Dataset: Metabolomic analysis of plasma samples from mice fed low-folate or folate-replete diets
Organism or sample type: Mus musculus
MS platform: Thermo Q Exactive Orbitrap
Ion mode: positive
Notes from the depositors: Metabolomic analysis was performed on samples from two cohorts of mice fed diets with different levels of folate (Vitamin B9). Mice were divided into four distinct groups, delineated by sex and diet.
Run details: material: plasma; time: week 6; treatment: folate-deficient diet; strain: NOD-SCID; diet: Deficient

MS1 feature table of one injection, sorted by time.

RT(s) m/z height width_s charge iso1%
698 277.103 1.3e6 10 - -
699 392.055 3.9e5 10 - -
699 290.145 3.9e5 10 - -
699 126.102 1.5e5 40 - -
703 298.137 3.3e5 10 - -
703 820.477 2.5e5 11 - -
704 776.621 3.4e5 20 - -
705 83.060 3.0e5 187 - -
706 220.925 2.2e5 45 - -
708 262.139 7.3e5 23 - -
708 290.087 2.8e5 74 - -
709 135.107 3.6e5 15 - -
709 194.988 2.9e5 8 - -
709 115.095 2.5e5 133 - -
709 120.065 1.6e5 37 - -
709 136.022 1.5e5 11 - -
711 405.198 2.2e5 25 - -
713 138.055 3.9e5 80 - -
713 807.570 2.7e5 42 - -
713 276.975 2.6e5 14 - -
715 218.150 6.0e5 17 - -
715 135.097 3.7e5 28 - -
716 254.993 2.5e5 13 - -
716 250.038 2.2e5 9 - -
716 245.948 1.8e5 9 - -
717 120.011 1.6e5 7 - -
718 811.665 1.5e5 8 - -
719 201.984 1.3e6 13 - -
719 673.229 4.8e5 78 - -
719 157.083 3.9e5 53 - -
719 135.107 3.0e5 17 - -
719 135.143 1.9e5 33 - -
719 131.090 1.8e5 26 - -
721 205.991 1.9e5 9 - -
721 189.113 1.5e5 27 - -
722 755.604 3.3e5 6 - -
722 821.774 1.9e5 9 - -
723 307.083 6.1e5 12 - -
723 129.102 5.8e5 18 - -
723 635.140 3.1e5 12 - -
724 310.087 6.1e5 12 - -
724 641.148 3.6e5 11 - -
724 205.155 1.6e5 26 - -
724 836.611 1.5e5 8 - -
725 208.191 1.7e5 27 - -
725 84.081 1.5e5 12 - -
725 158.154 1.3e5 27 - -
726 157.170 4.9e5 53 - -
726 808.581 3.3e5 47 - -
726 734.778 2.3e5 5 - -
728 735.879 3.1e5 10 - -
729 901.788 2.6e5 12 - -
729 290.269 1.3e5 20 - -
730 250.051 6.4e5 39 - -
730 152.047 2.2e5 97 - -
730 235.080 2.1e5 32 - -
731 556.137 2.4e5 12 - -
731 128.953 2.3e5 30 - -
732 175.144 7.2e5 10 - -
735 704.576 2.7e5 48 - -
736 270.156 4.8e5 34 - -
736 164.920 3.5e5 15 - -
737 262.888 4.1e5 15 - -
737 212.105 3.2e5 9 - -
737 168.069 2.6e5 46 - -
737 811.665 1.9e5 31 - -
738 212.091 7.9e5 16 - -
738 142.939 6.6e5 16 - -
738 813.682 4.6e5 48 1 65
738 131.107 4.3e5 532 - -
738 813.618 3.9e5 70 - -
738 173.154 3.9e5 268 - -
738 213.094 2.5e5 64 - -
738 100.076 2.0e5 68 - -
738 212.080 1.9e5 7 - -
740 176.961 5.7e5 12 - -
740 220.916 2.5e5 9 - -
740 763.598 2.2e5 9 - -
740 252.977 2.0e5 7 - -
740 290.072 1.8e5 8 - -
740 836.543 1.6e5 8 - -
740 84.508 1.4e5 18 - -
740 84.284 1.4e5 16 - -
740 123.964 1.2e5 25 - -
741 835.602 3.9e5 49 1 41
741 133.028 3.6e5 8 - -
741 248.021 2.8e5 6 - -
741 109.101 1.5e5 53 - -
741 212.109 1.4e5 13 - -
741 145.986 1.4e5 11 - -
741 158.117 1.3e5 16 - -
742 137.983 3.4e5 11 - -
743 755.686 3.1e5 13 - -
743 809.585 2.1e5 51 - -
744 165.113 2.3e5 94 - -
745 193.034 5.0e5 8 - -
745 175.024 3.9e5 6 - -
745 755.523 2.9e5 8 - -
745 139.003 2.7e5 6 - -
745 103.955 2.3e5 92 - -
